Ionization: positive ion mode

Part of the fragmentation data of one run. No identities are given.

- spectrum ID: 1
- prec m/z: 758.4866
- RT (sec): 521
| m/z | rel_int |
| ----- | ----- |
| 89.0618 | 13 |
| 97.0730 | 14 |
| 133.0867 | 27 |
| 199.1333 | 15 |
| 283.2665 | 13 |
| 309.2760 | 31 |
| 310.2769 | 19 |
| 311.2908 | 28 |
| 321.1795 | 13 |
| 367.3506 | 24 |
| 380.3539 | 14 |
| 416.1454 | 14 |
| 505.3902 | 21 |
| 601.4238 | 13 |
| 629.4014 | 15 |
| 676.4312 | 13 |
| 676.4675 | 15 |
| 703.7900 | 13 |
| 749.6357 | 13 |
| 754.4951 | 19 |
| 755.5023 | 76 |
| 755.5718 | 31 |
| 755.8458 | 15 |
| 755.9987 | 43 |
| 756.4693 | 52 |
| 756.5181 | 27 |
| 756.9811 | 23 |
| 758.4918 | 100 |
$$$$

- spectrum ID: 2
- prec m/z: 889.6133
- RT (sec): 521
| m/z | rel_int |
| ----- | ----- |
| 117.0896 | 3 |
| 160.0449 | 3 |
| 197.1654 | 3 |
| 309.2772 | 6 |
| 311.2994 | 4 |
| 383.2885 | 3 |
| 409.2312 | 3 |
| 523.3729 | 3 |
| 567.3293 | 3 |
| 697.4389 | 3 |
| 780.4429 | 3 |
| 803.5328 | 4 |
| 805.5178 | 3 |
| 808.0383 | 3 |
| 811.5202 | 4 |
| 812.5353 | 3 |
| 827.3820 | 3 |
| 832.4553 | 3 |
| 885.5566 | 5 |
| 885.6348 | 15 |
| 885.6938 | 4 |
| 886.0803 | 6 |
| 886.5579 | 18 |
| 886.6476 | 9 |
| 887.0582 | 6 |
| 887.5836 | 16 |
| 888.0652 | 6 |
| 889.6260 | 100 |
$$$$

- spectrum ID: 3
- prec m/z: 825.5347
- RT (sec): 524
| m/z | rel_int |
| ----- | ----- |
| 87.0426 | 12 |
| 108.0876 | 11 |
| 117.0916 | 35 |
| 143.1152 | 11 |
| 229.1538 | 10 |
| 264.1863 | 12 |
| 307.2538 | 15 |
| 309.2840 | 13 |
| 310.2720 | 11 |
| 311.2918 | 14 |
| 314.2220 | 12 |
| 322.2524 | 12 |
| 531.3181 | 12 |
| 535.4205 | 14 |
| 575.4506 | 11 |
| 669.3571 | 10 |
| 821.0373 | 12 |
| 821.5175 | 16 |
| 821.6077 | 24 |
| 822.0408 | 10 |
| 822.4879 | 11 |
| 822.5381 | 10 |
| 822.5880 | 10 |
| 822.6140 | 12 |
| 823.0471 | 23 |
| 823.5468 | 61 |
| 823.5979 | 32 |
| 825.5436 | 100 |
$$$$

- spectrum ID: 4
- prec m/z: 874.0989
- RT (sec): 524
| m/z | rel_int |
| ----- | ----- |
| 213.1170 | 11 |
| 219.1782 | 11 |
| 235.0661 | 14 |
| 298.2627 | 12 |
| 307.2687 | 16 |
| 309.2767 | 38 |
| 310.2697 | 13 |
| 313.1748 | 18 |
| 327.1521 | 13 |
| 329.1710 | 12 |
| 496.3284 | 17 |
| 503.3023 | 13 |
| 504.3249 | 13 |
| 581.3160 | 13 |
| 624.3156 | 12 |
| 746.5204 | 12 |
| 789.0297 | 13 |
| 855.2546 | 12 |
| 858.0753 | 16 |
| 869.5833 | 18 |
| 870.0854 | 54 |
| 870.5787 | 100 |
| 871.0588 | 38 |
| 871.1172 | 23 |
| 871.5796 | 68 |
| 872.0547 | 19 |
| 872.5919 | 25 |
| 874.1081 | 84 |
$$$$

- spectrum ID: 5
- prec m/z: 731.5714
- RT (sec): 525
| m/z | rel_int |
| ----- | ----- |
| 109.0979 | 24 |
| 113.1039 | 16 |
| 121.0996 | 15 |
| 133.1001 | 25 |
| 135.0691 | 15 |
| 203.1650 | 18 |
| 217.1093 | 14 |
| 221.0479 | 19 |
| 271.1170 | 15 |
| 285.2455 | 18 |
| 297.1381 | 15 |
| 307.2584 | 15 |
| 309.2802 | 19 |
| 367.3479 | 18 |
| 381.0598 | 19 |
| 512.3073 | 21 |
| 512.3382 | 16 |
| 532.3560 | 15 |
| 555.1034 | 14 |
| 563.7977 | 15 |
| 700.9531 | 20 |
| 727.4981 | 19 |
| 727.5375 | 37 |
| 727.7941 | 24 |
| 728.5087 | 29 |
| 729.4693 | 34 |
| 729.5498 | 100 |
| 729.9929 | 17 |
$$$$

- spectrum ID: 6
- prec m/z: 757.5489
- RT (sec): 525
| m/z | rel_int |
| ----- | ----- |
| 109.0986 | 6 |
| 133.0892 | 6 |
| 147.1213 | 6 |
| 161.1078 | 8 |
| 181.0932 | 5 |
| 217.1060 | 8 |
| 309.2782 | 14 |
| 310.2844 | 10 |
| 311.2963 | 6 |
| 475.3857 | 5 |
| 534.2766 | 5 |
| 591.4460 | 5 |
| 601.7863 | 5 |
| 645.4529 | 5 |
| 723.4778 | 5 |
| 727.4621 | 5 |
| 747.3699 | 5 |
| 753.4908 | 9 |
| 753.5732 | 5 |
| 753.9014 | 5 |
| 753.9749 | 7 |
| 754.1999 | 5 |
| 754.4470 | 5 |
| 754.4924 | 20 |
| 754.5220 | 16 |
| 754.8306 | 8 |
| 755.5544 | 12 |
| 757.5421 | 100 |
$$$$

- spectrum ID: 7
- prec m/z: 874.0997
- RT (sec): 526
| m/z | rel_int |
| ----- | ----- |
| 223.1338 | 11 |
| 309.1332 | 11 |
| 309.2804 | 39 |
| 309.3865 | 12 |
| 310.2895 | 12 |
| 331.0435 | 12 |
| 337.2387 | 12 |
| 467.3106 | 14 |
| 593.3698 | 11 |
| 603.4034 | 12 |
| 669.5180 | 11 |
| 788.5156 | 18 |
| 790.5076 | 14 |
| 791.0356 | 16 |
| 795.4984 | 20 |
| 818.8713 | 16 |
| 856.0368 | 12 |
| 857.0451 | 11 |
| 867.5302 | 12 |
| 869.5732 | 21 |
| 870.0616 | 60 |
| 870.2817 | 15 |
| 870.5587 | 96 |
| 871.0666 | 51 |
| 871.5167 | 16 |
| 871.6060 | 41 |
| 872.5009 | 18 |
| 874.1005 | 100 |
$$$$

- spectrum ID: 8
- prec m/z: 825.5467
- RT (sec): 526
| m/z | rel_int |
| ----- | ----- |
| 87.0448 | 12 |
| 105.0743 | 9 |
| 115.0752 | 19 |
| 117.0957 | 13 |
| 133.0874 | 10 |
| 140.0282 | 9 |
| 175.1353 | 19 |
| 207.1321 | 9 |
| 229.1999 | 10 |
| 233.1729 | 9 |
| 253.1020 | 11 |
| 309.2809 | 29 |
| 310.2834 | 22 |
| 311.2974 | 18 |
| 458.3024 | 9 |
| 508.3365 | 10 |
| 742.5125 | 11 |
| 746.4803 | 10 |
| 821.5137 | 12 |
| 821.6069 | 13 |
| 822.1641 | 11 |
| 822.5179 | 26 |
| 822.5895 | 13 |
| 822.6225 | 21 |
| 823.5656 | 66 |
| 823.6545 | 17 |
| 824.0261 | 19 |
| 825.5433 | 100 |
$$$$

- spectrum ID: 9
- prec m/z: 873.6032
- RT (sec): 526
| m/z | rel_int |
| ----- | ----- |
| 137.1324 | 5 |
| 175.1334 | 6 |
| 214.1577 | 6 |
| 307.2599 | 6 |
| 309.2749 | 9 |
| 310.2775 | 10 |
| 353.2234 | 6 |
| 365.1957 | 7 |
| 707.4980 | 7 |
| 760.2601 | 5 |
| 786.5400 | 6 |
| 788.5104 | 9 |
| 790.0284 | 5 |
| 790.5189 | 5 |
| 791.0333 | 5 |
| 815.2667 | 5 |
| 843.9820 | 6 |
| 868.1417 | 8 |
| 869.5707 | 45 |
| 870.0688 | 52 |
| 870.2338 | 6 |
| 870.5790 | 34 |
| 870.6462 | 14 |
| 871.0762 | 30 |
| 871.2015 | 7 |
| 871.6160 | 65 |
| 872.0466 | 13 |
| 873.6020 | 100 |
$$$$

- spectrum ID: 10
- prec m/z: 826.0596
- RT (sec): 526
| m/z | rel_int |
| ----- | ----- |
| 89.0618 | 15 |
| 101.0621 | 33 |
| 117.0917 | 19 |
| 121.0769 | 17 |
| 149.1316 | 18 |
| 175.1353 | 15 |
| 233.1714 | 25 |
| 244.1689 | 17 |
| 251.1694 | 24 |
| 283.2551 | 17 |
| 307.2488 | 18 |
| 309.2808 | 54 |
| 323.2619 | 34 |
| 325.2971 | 19 |
| 409.2864 | 20 |
| 439.2980 | 15 |
| 483.3768 | 15 |
| 509.2712 | 16 |
| 527.3296 | 22 |
| 531.3853 | 22 |
| 743.4821 | 15 |
| 822.0132 | 52 |
| 822.5536 | 44 |
| 822.5887 | 45 |
| 823.5399 | 100 |
| 824.0344 | 25 |
| 824.1927 | 34 |
| 824.5306 | 49 |
$$$$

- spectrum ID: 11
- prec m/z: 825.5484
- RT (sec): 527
| m/z | rel_int |
| ----- | ----- |
| 125.0995 | 11 |
| 177.1159 | 10 |
| 181.0906 | 10 |
| 197.1172 | 11 |
| 234.1790 | 13 |
| 265.1537 | 10 |
| 283.2658 | 15 |
| 307.2602 | 29 |
| 309.2813 | 63 |
| 320.2307 | 11 |
| 323.1816 | 10 |
| 323.2640 | 11 |
| 526.6578 | 10 |
| 572.3684 | 11 |
| 737.4780 | 19 |
| 746.0181 | 10 |
| 789.4470 | 10 |
| 807.5698 | 12 |
| 821.1122 | 10 |
| 821.5807 | 25 |
| 822.0323 | 22 |
| 822.5422 | 30 |
| 822.6343 | 14 |
| 823.0532 | 19 |
| 823.4016 | 10 |
| 823.5409 | 68 |
| 824.0331 | 37 |
| 825.5475 | 100 |
$$$$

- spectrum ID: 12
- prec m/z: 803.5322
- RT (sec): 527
| m/z | rel_int |
| ----- | ----- |
| 89.0628 | 7 |
| 197.1235 | 7 |
| 239.1788 | 5 |
| 247.1604 | 6 |
| 291.2193 | 7 |
| 307.2410 | 7 |
| 309.2701 | 18 |
| 525.3196 | 6 |
| 557.9122 | 6 |
| 637.4268 | 11 |
| 639.4877 | 7 |
| 721.4468 | 6 |
| 723.9711 | 6 |
| 754.3560 | 6 |
| 784.5305 | 8 |
| 793.5529 | 6 |
| 799.5446 | 13 |
| 800.0105 | 16 |
| 800.5535 | 11 |
| 800.6138 | 9 |
| 800.8502 | 6 |
| 800.9960 | 6 |
| 801.0535 | 21 |
| 801.5211 | 47 |
| 801.5717 | 100 |
| 801.7987 | 8 |
| 802.0205 | 29 |
| 803.5336 | 92 |
$$$$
